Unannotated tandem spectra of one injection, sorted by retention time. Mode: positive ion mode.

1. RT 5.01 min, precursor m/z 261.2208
105.0702 / 172, 107.0857 / 577, 109.1013 / 179, 117.0698 / 80, 119.0856 / 194, 121.1012 / 530, 131.0854 / 200, 133.1009 / 165, 135.1167 / 462, 145.1013 / 203, 147.1166 / 194, 149.0231 / 154, 149.1322 / 370, 159.1166 / 201, 161.1320 / 168, 163.1478 / 276, 173.1320 / 206, 175.1480 / 82, 177.1631 / 121, 187.1475 / 134, 243.2103 / 659, 261.2206 / 999

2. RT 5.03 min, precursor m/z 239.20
105.0338 / 215, 105.0702 / 148, 107.0858 / 207, 109.1014 / 999, 111.1170 / 246, 119.0856 / 256, 121.1012 / 371, 123.1168 / 566, 133.1011 / 431, 135.1167 / 142, 137.0960 / 234, 137.1323 / 279, 147.1166 / 393, 151.1116 / 135, 161.1321 / 170, 179.1792 / 130, 187.1167 / 106, 193.1949 / 283, 196.1216 / 155, 203.1792 / 907, 211.2054 / 212, 221.1896 / 423

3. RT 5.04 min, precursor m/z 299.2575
105.0702 / 157, 107.0857 / 407, 109.1013 / 999, 111.0807 / 149, 111.1170 / 466, 119.0855 / 352, 121.1012 / 318, 123.1168 / 729, 133.1011 / 574, 135.1167 / 223, 137.0961 / 153, 137.1323 / 332, 141.1272 / 911, 147.1166 / 424, 149.1323 / 222, 155.1429 / 810, 161.1323 / 335, 163.1480 / 211, 175.1478 / 230, 245.2260 / 585, 253.2518 / 258, 263.2361 / 219

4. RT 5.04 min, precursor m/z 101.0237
101.0236 / 999, 101.0601 / 157, 101.0713 / 52, 101.0792 / 112

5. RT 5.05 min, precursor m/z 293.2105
107.0858 / 100, 109.1013 / 68, 119.0856 / 61, 121.1013 / 80, 123.0804 / 64, 131.0855 / 56, 133.1012 / 70, 135.1167 / 51, 145.1010 / 68, 149.0595 / 81, 149.0959 / 201, 151.1115 / 171, 159.1167 / 62, 163.1114 / 225, 165.1273 / 56, 177.1270 / 91, 179.1428 / 137, 205.1222 / 54, 223.1323 / 167, 247.2051 / 168, 275.2000 / 193, 293.2104 / 999

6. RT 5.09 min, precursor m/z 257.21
107.0858 / 682, 109.1014 / 886, 111.1171 / 397, 119.0857 / 336, 121.1013 / 414, 123.1169 / 716, 125.0958 / 158, 127.1119 / 262, 131.0853 / 382, 133.1011 / 604, 137.1324 / 451, 139.1115 / 257, 145.1008 / 234, 147.1166 / 502, 151.1113 / 163, 161.1323 / 213, 165.1273 / 169, 193.1947 / 345, 203.1792 / 999, 211.2053 / 374, 221.1891 / 311, 257.2119 / 259

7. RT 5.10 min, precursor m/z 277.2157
105.0702 / 217, 107.0857 / 711, 109.1014 / 239, 119.0856 / 226, 121.1012 / 770, 131.0854 / 96, 133.1011 / 263, 135.1167 / 999, 145.1011 / 101, 147.1167 / 212, 149.1323 / 480, 159.1163 / 86, 161.1324 / 156, 163.1476 / 90, 165.0545 / 93, 171.1169 / 93, 175.1478 / 81, 185.1323 / 84, 221.1537 / 85, 235.1682 / 97, 259.2050 / 115, 277.2156 / 628

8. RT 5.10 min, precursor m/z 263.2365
105.0700 / 201, 107.0857 / 385, 109.1014 / 685, 119.0857 / 339, 121.1011 / 470, 123.1168 / 471, 133.1011 / 545, 135.1165 / 385, 137.0963 / 157, 137.1324 / 167, 147.1166 / 397, 149.1327 / 294, 151.1115 / 162, 161.1322 / 344, 163.1477 / 246, 165.1636 / 162, 175.1476 / 226, 189.1636 / 150, 217.1946 / 123, 245.1891 / 134, 245.2257 / 999, 263.2362 / 907

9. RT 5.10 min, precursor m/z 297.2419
107.0857 / 574, 109.1014 / 655, 111.0806 / 179, 121.1012 / 999, 123.1169 / 555, 125.0963 / 166, 131.0854 / 202, 135.1167 / 650, 137.1324 / 299, 141.1271 / 511, 147.1166 / 195, 149.0961 / 188, 149.1322 / 478, 155.1428 / 255, 163.1113 / 189, 167.1428 / 175, 173.1324 / 220, 183.1378 / 451, 233.2260 / 287, 243.2101 / 276, 261.2208 / 620, 279.2314 / 569

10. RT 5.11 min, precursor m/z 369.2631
105.0702 / 99, 107.0857 / 231, 109.1014 / 92, 119.0856 / 105, 121.1012 / 279, 131.0854 / 45, 133.1011 / 114, 135.1167 / 376, 145.1011 / 52, 147.1167 / 82, 149.1322 / 133, 151.1116 / 152, 159.1165 / 51, 161.1322 / 170, 163.1113 / 65, 175.1478 / 46, 179.1427 / 999, 221.1531 / 45, 259.2052 / 57, 277.2156 / 262, 351.2525 / 59, 369.2603 / 57

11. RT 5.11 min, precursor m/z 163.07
105.0337 / 398, 109.0648 / 29, 116.9663 / 43, 119.0492 / 999, 139.9819 / 256

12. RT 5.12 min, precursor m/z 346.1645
105.0337 / 75, 119.0492 / 236, 149.0595 / 728, 163.0751 / 999

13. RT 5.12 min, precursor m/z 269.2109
105.0700 / 55, 107.0857 / 277, 109.1014 / 314, 111.0807 / 105, 117.0699 / 94, 119.0856 / 89, 121.1012 / 239, 123.1167 / 112, 127.1117 / 151, 131.0855 / 93, 133.1010 / 173, 135.1167 / 265, 137.0959 / 68, 141.0908 / 999, 149.1323 / 379, 151.1118 / 72, 153.1272 / 81, 159.1166 / 273, 177.1272 / 123, 195.1377 / 87, 233.1895 / 56, 251.1999 / 169

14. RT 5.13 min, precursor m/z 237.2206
107.0858 / 386, 109.0650 / 245, 109.1014 / 538, 111.0443 / 58, 111.0807 / 127, 111.1171 / 165, 113.0960 / 63, 121.1012 / 654, 123.1169 / 391, 125.0959 / 106, 127.1114 / 67, 135.1167 / 827, 137.1323 / 266, 139.1116 / 105, 149.1323 / 637, 151.1478 / 62, 153.1271 / 51, 163.1479 / 350, 177.1635 / 142, 184.0927 / 85, 219.2103 / 999, 237.2209 / 937

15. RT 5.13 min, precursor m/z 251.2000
107.0859 / 255, 109.1014 / 561, 111.0806 / 149, 119.0855 / 149, 121.1013 / 243, 123.1169 / 171, 127.1117 / 159, 131.0852 / 92, 133.1010 / 153, 135.0806 / 91, 135.1167 / 307, 137.0959 / 207, 141.0908 / 999, 149.0962 / 100, 149.1322 / 113, 151.1116 / 184, 153.1269 / 86, 159.1167 / 93, 195.1142 / 165, 215.1789 / 103, 233.1899 / 134, 251.2004 / 419

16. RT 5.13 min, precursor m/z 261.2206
105.0702 / 109, 107.0857 / 251, 109.1015 / 124, 119.0857 / 121, 121.1013 / 367, 131.0857 / 172, 133.1015 / 110, 135.1169 / 227, 145.1009 / 154, 147.1164 / 191, 149.0231 / 252, 149.1321 / 177, 159.1166 / 149, 161.1321 / 141, 163.1116 / 128, 163.1479 / 146, 173.1325 / 168, 175.1475 / 96, 177.1636 / 83, 187.1483 / 115, 243.2103 / 539, 261.2207 / 999

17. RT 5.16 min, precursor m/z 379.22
175.0153 / 999, 193.0258 / 344, 249.0882 / 233

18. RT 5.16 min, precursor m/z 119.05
106.0414 / 39, 107.0496 / 48, 109.0650 / 361, 117.0702 / 45, 119.0492 / 999

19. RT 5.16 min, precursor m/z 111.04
111.0442 / 362, 111.0806 / 999, 111.0920 / 196

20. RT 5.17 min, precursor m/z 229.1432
103.0393 / 21, 109.1014 / 999, 111.0806 / 58, 119.0856 / 109, 137.0960 / 69, 155.1064 / 145, 173.1171 / 230, 229.1428 / 423

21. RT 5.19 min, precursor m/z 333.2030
105.0338 / 115, 106.0371 / 58, 107.0858 / 33, 109.1016 / 58, 110.1048 / 21, 119.0858 / 20, 121.1012 / 39, 123.1168 / 28, 125.0958 / 25, 135.1169 / 29, 141.1272 / 25, 142.1308 / 23, 149.0595 / 854, 150.0629 / 781, 181.1576 / 22, 182.1621 / 29, 262.2240 / 37, 280.2337 / 44, 333.2031 / 999

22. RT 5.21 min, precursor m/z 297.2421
107.0858 / 765, 109.1014 / 894, 111.0807 / 311, 119.0857 / 264, 121.1013 / 999, 123.1169 / 558, 125.0962 / 339, 135.1167 / 932, 137.1322 / 500, 141.1270 / 267, 145.1010 / 244, 147.1164 / 293, 149.0959 / 302, 149.1323 / 705, 159.1167 / 286, 161.1323 / 258, 163.1115 / 264, 173.1324 / 279, 233.2262 / 269, 243.2104 / 397, 261.2206 / 614, 279.2311 / 819

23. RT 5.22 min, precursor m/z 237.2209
107.0858 / 370, 109.1014 / 496, 111.0807 / 134, 111.1170 / 188, 113.0963 / 47, 121.1013 / 724, 123.1170 / 393, 125.0962 / 85, 127.1117 / 53, 135.1167 / 805, 137.1323 / 258, 139.1115 / 91, 149.1324 / 556, 151.1475 / 78, 153.1270 / 78, 163.1480 / 349, 167.1425 / 62, 177.1635 / 121, 191.1789 / 79, 219.1749 / 51, 219.2105 / 944, 237.2209 / 999

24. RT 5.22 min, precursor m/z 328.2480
105.0702 / 74, 107.0858 / 138, 109.1014 / 170, 119.0855 / 105, 121.1012 / 95, 125.0961 / 999, 133.1011 / 220, 135.0805 / 79, 135.1169 / 66, 137.0959 / 122, 149.0960 / 97, 151.1115 / 244, 159.1165 / 62, 163.1116 / 93, 177.1272 / 159, 191.1428 / 84, 223.1327 / 66, 229.1945 / 70, 247.2050 / 139, 257.1894 / 82, 275.2000 / 305, 293.2102 / 320

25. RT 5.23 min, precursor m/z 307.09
105.0337 / 433, 149.0595 / 401, 163.0751 / 999, 163.1116 / 22, 195.1010 / 67, 261.1853 / 23, 289.1794 / 36, 307.0934 / 171

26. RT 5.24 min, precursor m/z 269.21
107.0857 / 539, 109.1014 / 408, 121.1013 / 999, 123.1169 / 309, 125.0960 / 113, 127.1119 / 148, 135.0807 / 117, 135.1167 / 705, 137.1322 / 95, 139.0749 / 93, 139.1117 / 555, 141.1273 / 87, 149.0966 / 99, 149.1324 / 300, 155.1428 / 179, 159.1161 / 96, 163.1477 / 93, 205.1949 / 668, 215.1794 / 190, 223.2052 / 324, 233.1898 / 223, 251.2001 / 198

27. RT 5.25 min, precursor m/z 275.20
105.0702 / 490, 107.0859 / 190, 109.1016 / 177, 119.0857 / 318, 121.1013 / 138, 123.0805 / 270, 125.0961 / 176, 131.0853 / 167, 133.0757 / 115, 133.1010 / 310, 137.0957 / 118, 145.1011 / 177, 147.1167 / 261, 149.0959 / 312, 159.1165 / 152, 169.0314 / 117, 173.1318 / 135, 177.1273 / 157, 191.1425 / 118, 229.1943 / 133, 257.1891 / 298, 275.2000 / 999

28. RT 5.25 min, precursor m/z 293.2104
105.0701 / 225, 107.0857 / 393, 109.1016 / 288, 119.0856 / 262, 121.1014 / 251, 123.0804 / 211, 125.0961 / 902, 131.0854 / 261, 133.1012 / 262, 135.0804 / 227, 137.0961 / 211, 145.1008 / 213, 147.1167 / 219, 149.0959 / 761, 151.1116 / 677, 163.1113 / 443, 177.1271 / 356, 179.1427 / 615, 247.2048 / 357, 257.1900 / 205, 275.2000 / 793, 293.2105 / 999

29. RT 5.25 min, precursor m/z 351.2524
105.0701 / 247, 107.0858 / 373, 109.0649 / 109, 109.1014 / 255, 113.0598 / 372, 119.0857 / 141, 121.1011 / 228, 123.0051 / 182, 123.1172 / 125, 125.0962 / 243, 133.1011 / 435, 135.1168 / 228, 147.1166 / 232, 149.0597 / 279, 149.1323 / 126, 151.1116 / 999, 161.1323 / 309, 165.1274 / 143, 171.1169 / 110, 231.2100 / 126, 249.2210 / 137, 277.2157 / 586

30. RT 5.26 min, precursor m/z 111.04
106.0151 / 999

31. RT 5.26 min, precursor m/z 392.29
105.0338 / 79, 149.0232 / 999, 150.0265 / 505, 163.0751 / 132, 167.0336 / 62, 168.0370 / 25, 195.0645 / 23

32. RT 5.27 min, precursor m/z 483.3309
107.0857 / 37, 109.0650 / 519, 109.1014 / 37, 123.0804 / 32, 125.0961 / 95, 139.1115 / 39, 153.0909 / 36, 189.1118 / 76, 275.2000 / 31, 277.2160 / 43, 303.1944 / 38, 321.2416 / 98, 333.2408 / 32, 373.3100 / 33, 383.2939 / 136, 393.2769 / 49, 401.3043 / 605, 411.2888 / 208, 419.3149 / 465, 429.2992 / 999, 447.3089 / 518, 465.3210 / 92

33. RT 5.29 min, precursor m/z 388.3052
102.0552 / 424, 109.1013 / 61, 114.0551 / 260, 116.0706 / 30, 118.0499 / 252, 130.0500 / 31, 132.0655 / 98, 163.0745 / 35, 235.0332 / 32, 291.0962 / 48, 292.2627 / 40, 294.2787 / 61, 310.2745 / 39, 312.2886 / 48, 322.2731 / 77, 323.2805 / 101, 340.2838 / 383, 347.1597 / 68, 353.2922 / 232, 358.2948 / 82, 370.2941 / 160, 388.3050 / 999

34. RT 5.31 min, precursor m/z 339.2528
105.0701 / 167, 107.0857 / 418, 109.0651 / 177, 109.1013 / 476, 119.0856 / 162, 121.1012 / 840, 125.0961 / 261, 131.0855 / 207, 133.1009 / 186, 135.1166 / 338, 139.1116 / 523, 145.1009 / 129, 147.1166 / 158, 149.0960 / 159, 149.1324 / 320, 153.1272 / 331, 165.1273 / 169, 167.1430 / 210, 261.2207 / 211, 303.2314 / 179, 321.2416 / 999, 339.2498 / 275

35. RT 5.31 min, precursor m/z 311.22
107.0857 / 103, 109.1015 / 109, 111.0443 / 67, 121.1013 / 134, 125.0597 / 237, 127.1117 / 224, 131.0855 / 115, 133.1011 / 68, 135.0803 / 190, 135.1168 / 80, 145.1014 / 78, 149.0959 / 266, 153.0543 / 79, 163.1115 / 112, 179.1426 / 164, 229.1949 / 72, 247.2052 / 999, 251.2006 / 65, 253.0151 / 120, 265.2160 / 75, 275.2000 / 313, 293.2105 / 448

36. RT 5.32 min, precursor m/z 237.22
107.0858 / 391, 109.1014 / 591, 111.0806 / 161, 111.1169 / 145, 113.0965 / 43, 121.1012 / 758, 123.1169 / 397, 125.0604 / 33, 125.0961 / 93, 135.1167 / 918, 137.1325 / 282, 139.1112 / 57, 141.0908 / 52, 149.1324 / 683, 151.1475 / 31, 153.1272 / 40, 163.1480 / 393, 177.1633 / 160, 191.1789 / 45, 219.1768 / 30, 219.2106 / 999, 237.2206 / 973

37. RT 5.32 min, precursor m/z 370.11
105.0337 / 999, 106.0370 / 27, 130.9788 / 30, 163.0750 / 527, 164.0786 / 26, 182.9740 / 22, 235.0046 / 91, 253.0151 / 127, 317.0099 / 26, 357.0410 / 59

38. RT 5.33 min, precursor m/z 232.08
105.0337 / 999, 106.0371 / 28, 160.9904 / 25, 179.0012 / 140, 197.0118 / 665, 198.0152 / 22, 215.0223 / 235

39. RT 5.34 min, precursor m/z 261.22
105.0701 / 123, 107.0858 / 240, 109.1015 / 156, 119.0856 / 137, 121.1012 / 266, 131.0854 / 239, 133.1012 / 148, 135.1167 / 274, 145.1009 / 221, 147.1165 / 167, 149.0228 / 153, 149.1324 / 223, 159.1165 / 165, 161.1321 / 187, 163.1480 / 184, 173.1322 / 258, 175.1480 / 79, 177.1633 / 108, 187.1477 / 166, 217.1944 / 74, 243.2103 / 999, 261.2207 / 846

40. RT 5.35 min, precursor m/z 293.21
105.0701 / 114, 107.0857 / 142, 109.1014 / 98, 119.0855 / 141, 121.1013 / 103, 123.0806 / 112, 125.0597 / 219, 131.0853 / 101, 133.1011 / 143, 135.0801 / 105, 135.1166 / 84, 145.1010 / 91, 147.1167 / 106, 149.0959 / 196, 151.1115 / 418, 159.1167 / 88, 163.1113 / 165, 177.1272 / 146, 223.1327 / 103, 247.2051 / 294, 275.2000 / 347, 293.2091 / 999

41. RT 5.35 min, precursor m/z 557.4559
105.0701 / 80, 109.1014 / 109, 119.0856 / 137, 123.1168 / 87, 131.0854 / 71, 133.1010 / 78, 145.1009 / 92, 147.1166 / 74, 159.1165 / 57, 161.1323 / 112, 173.1321 / 75, 175.1479 / 122, 187.1478 / 88, 201.1633 / 80, 317.2468 / 70, 331.2629 / 54, 387.3244 / 61, 401.3403 / 54, 415.3570 / 60, 521.4345 / 130, 539.4448 / 90, 557.4555 / 999

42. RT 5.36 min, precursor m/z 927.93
317.1779 / 331, 335.1886 / 999, 336.1906 / 37, 353.1991 / 218

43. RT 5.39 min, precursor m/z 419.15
105.0337 / 228, 149.0595 / 931, 209.0593 / 238, 253.0854 / 999

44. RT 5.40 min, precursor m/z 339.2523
105.0702 / 180, 107.0857 / 435, 109.1014 / 171, 119.0856 / 159, 121.1012 / 999, 131.0855 / 218, 133.1012 / 238, 135.1167 / 346, 139.1116 / 426, 145.1007 / 137, 147.1166 / 135, 149.0957 / 200, 149.1322 / 179, 163.1479 / 142, 165.1272 / 145, 167.1062 / 264, 237.1479 / 174, 243.2098 / 137, 261.2206 / 170, 303.2311 / 215, 321.2416 / 596, 339.2509 / 234

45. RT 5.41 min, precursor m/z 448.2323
105.0337 / 324, 149.0595 / 458, 163.0751 / 999

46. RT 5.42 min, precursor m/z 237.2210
107.0856 / 418, 109.1015 / 557, 111.0807 / 165, 111.1169 / 179, 121.1011 / 880, 123.1168 / 364, 125.0961 / 159, 127.1112 / 59, 133.1013 / 63, 135.1167 / 862, 137.1325 / 252, 139.1111 / 86, 149.1322 / 569, 163.1482 / 383, 164.0949 / 58, 173.1008 / 161, 177.1635 / 168, 182.1065 / 187, 219.0895 / 199, 219.1759 / 52, 219.2105 / 999, 237.2207 / 999

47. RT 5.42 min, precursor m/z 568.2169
105.0336 / 132, 149.0594 / 999, 193.0856 / 134

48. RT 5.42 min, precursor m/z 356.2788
105.0700 / 163, 107.0858 / 389, 109.1013 / 204, 119.0855 / 180, 121.1012 / 999, 125.0963 / 122, 131.0853 / 211, 133.1012 / 154, 135.1168 / 379, 139.1115 / 506, 145.1007 / 130, 147.1168 / 152, 149.0959 / 229, 149.1324 / 180, 153.1269 / 130, 167.1065 / 292, 173.1319 / 129, 237.1477 / 133, 243.2098 / 123, 261.2205 / 167, 303.2312 / 278, 321.2415 / 681

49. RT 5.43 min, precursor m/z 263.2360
105.0699 / 180, 107.0857 / 220, 109.1014 / 616, 119.0856 / 303, 121.1012 / 356, 123.1169 / 341, 133.1012 / 372, 135.1167 / 282, 137.1325 / 174, 147.1165 / 341, 149.1321 / 253, 151.1112 / 119, 161.1323 / 323, 163.1477 / 163, 165.1633 / 175, 175.1484 / 223, 179.1790 / 105, 189.1632 / 170, 217.1947 / 94, 219.2110 / 96, 245.2259 / 995, 263.2364 / 999

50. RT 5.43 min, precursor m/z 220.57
105.0338 / 999, 106.0370 / 27, 163.0751 / 100, 179.0011 / 114, 197.0118 / 504, 215.0223 / 163

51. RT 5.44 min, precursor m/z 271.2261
105.0701 / 105, 107.0859 / 251, 109.1014 / 581, 111.1171 / 234, 113.0962 / 999, 119.0854 / 174, 121.1014 / 205, 123.1168 / 317, 127.1118 / 405, 133.1009 / 244, 135.1166 / 219, 137.0958 / 97, 137.1322 / 151, 147.1164 / 195, 151.1115 / 123, 151.1476 / 101, 161.1325 / 197, 175.1475 / 127, 207.2111 / 144, 217.1950 / 373, 225.2204 / 171, 235.2052 / 149

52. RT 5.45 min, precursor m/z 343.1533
105.0337 / 999, 106.0371 / 633, 107.0395 / 163, 163.0751 / 793, 164.0785 / 838, 165.0807 / 580

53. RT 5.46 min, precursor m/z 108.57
108.0808 / 598, 109.0651 / 999

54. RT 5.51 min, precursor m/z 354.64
105.0338 / 999, 106.0371 / 79, 163.0751 / 439, 164.0785 / 52, 303.0710 / 39

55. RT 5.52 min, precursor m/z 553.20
163.0749 / 7, 233.0779 / 29, 333.0937 / 339, 361.1247 / 8, 373.1245 / 13, 431.1668 / 321, 553.2035 / 999

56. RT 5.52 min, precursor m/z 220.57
105.0337 / 999, 163.0750 / 272, 179.0012 / 40, 197.0118 / 165, 215.0223 / 64

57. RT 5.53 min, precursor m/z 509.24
105.0338 / 971, 106.0371 / 24, 163.0751 / 788, 164.0785 / 26, 179.0012 / 21, 197.0119 / 104, 209.0643 / 47, 215.0224 / 27, 240.0902 / 60, 249.0957 / 27, 261.0776 / 45, 295.0846 / 32, 301.0375 / 62, 301.1084 / 85, 319.0486 / 51, 362.1278 / 24, 381.1003 / 458, 382.1040 / 36, 399.1108 / 263, 503.1369 / 999, 504.1405 / 98

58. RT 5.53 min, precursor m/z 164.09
105.0338 / 425, 106.0371 / 999

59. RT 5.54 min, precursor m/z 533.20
105.0337 / 999, 106.0372 / 47, 149.0593 / 63, 150.0629 / 31, 163.0752 / 785, 164.0784 / 54, 197.0125 / 96, 209.0643 / 31, 215.0226 / 31, 240.0902 / 47, 261.0771 / 41, 295.0853 / 31, 301.0385 / 73, 301.1082 / 82, 319.0482 / 42, 381.1004 / 392, 382.1031 / 28, 399.1112 / 246, 503.1368 / 979, 504.1387 / 103, 515.3568 / 49, 521.1486 / 72

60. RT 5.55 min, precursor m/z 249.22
105.0701 / 178, 107.0858 / 217, 109.0649 / 152, 109.1014 / 256, 119.0855 / 114, 121.1012 / 205, 123.1168 / 144, 133.1012 / 329, 135.1167 / 106, 147.1165 / 125, 149.1320 / 77, 151.1116 / 874, 161.0958 / 63, 161.1323 / 126, 165.1272 / 245, 179.1427 / 158, 185.0486 / 64, 185.1010 / 89, 194.1060 / 114, 203.0589 / 67, 231.2101 / 141, 249.2209 / 999

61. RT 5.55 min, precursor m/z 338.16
105.0338 / 999, 106.0373 / 31, 109.1013 / 34, 163.0751 / 435, 164.0783 / 26, 179.0015 / 48, 197.0119 / 221, 199.0647 / 26, 215.0222 / 49, 229.0748 / 24, 243.0900 / 52, 255.0899 / 132, 261.1000 / 22, 269.1054 / 45, 273.1002 / 32, 281.1053 / 165, 295.0848 / 110, 299.1159 / 67, 313.0966 / 38, 320.1967 / 30, 333.1729 / 259, 334.1769 / 26

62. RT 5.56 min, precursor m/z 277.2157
105.0701 / 397, 107.0857 / 539, 109.0648 / 195, 109.1015 / 407, 119.0856 / 330, 121.1010 / 231, 123.1169 / 181, 125.0961 / 158, 131.0854 / 116, 133.1012 / 524, 135.1167 / 236, 147.1166 / 373, 149.1324 / 163, 151.1116 / 999, 161.1323 / 304, 163.1479 / 116, 165.1271 / 369, 171.1160 / 155, 175.1479 / 138, 179.1432 / 150, 231.2102 / 159, 277.2155 / 725

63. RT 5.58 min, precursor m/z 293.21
105.0702 / 77, 107.0857 / 121, 109.1014 / 97, 119.0856 / 117, 121.1013 / 93, 123.0805 / 101, 125.0961 / 77, 131.0853 / 90, 133.1011 / 94, 135.1168 / 91, 137.0960 / 79, 145.1011 / 96, 149.0959 / 176, 151.1116 / 999, 159.1166 / 93, 163.1114 / 337, 165.1272 / 80, 177.1273 / 161, 205.1221 / 72, 223.1324 / 260, 275.2003 / 244, 293.2100 / 623

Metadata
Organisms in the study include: Homo sapiens, Felis catus
MS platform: qExactive
Method: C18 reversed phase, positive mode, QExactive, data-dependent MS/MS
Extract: 70% methanol swab extract
Project: Fermentation Festival Samples GNPS
